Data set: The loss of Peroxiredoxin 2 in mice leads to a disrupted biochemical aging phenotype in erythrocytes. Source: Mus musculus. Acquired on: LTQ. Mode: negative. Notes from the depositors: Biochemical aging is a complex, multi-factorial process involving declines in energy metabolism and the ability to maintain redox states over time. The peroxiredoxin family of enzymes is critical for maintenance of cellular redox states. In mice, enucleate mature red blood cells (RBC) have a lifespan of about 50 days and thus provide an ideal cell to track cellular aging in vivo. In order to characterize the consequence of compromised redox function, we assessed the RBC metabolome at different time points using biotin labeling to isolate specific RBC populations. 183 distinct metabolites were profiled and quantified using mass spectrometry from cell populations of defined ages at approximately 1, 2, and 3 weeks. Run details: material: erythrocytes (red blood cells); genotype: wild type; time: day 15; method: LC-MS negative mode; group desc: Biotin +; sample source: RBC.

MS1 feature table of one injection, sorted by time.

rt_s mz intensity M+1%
345 905.8 5.0e3 -
345 429.2 4.5e3 -
345 620.0 3.8e3 -
345 574.5 3.5e3 -
345 709.8 3.4e3 -
345 733.5 3.2e3 -
346 580.1 1.2e4 -
346 436.4 1.0e4 -
346 397.4 6.7e3 -
346 862.8 6.5e3 -
346 499.0 5.8e3 -
346 604.4 5.3e3 -
346 735.6 5.2e3 -
346 816.3 5.1e3 -
346 597.2 4.9e3 -
346 238.2 4.5e3 -
346 218.2 4.4e3 -
346 576.8 3.6e3 -
346 485.7 3.4e3 -
346 225.2 1.1e4 -
346 246.2 9.9e3 -
346 819.6 8.0e3 -
346 830.8 7.4e3 -
346 826.5 6.8e3 72
346 520.5 4.8e3 -
346 605.5 3.4e3 -
347 506.3 1.0e4 -
347 302.2 6.0e3 -
347 507.4 5.7e3 -
347 196.1 5.5e3 -
347 380.4 4.7e3 -
347 432.6 3.5e3 -
347 444.4 1.1e4 -
347 556.1 1.1e4 -
347 666.3 1.0e4 -
347 305.4 8.4e3 -
347 609.6 8.1e3 -
347 888.2 6.5e3 -
347 324.5 6.0e3 -
347 247.1 5.4e3 -
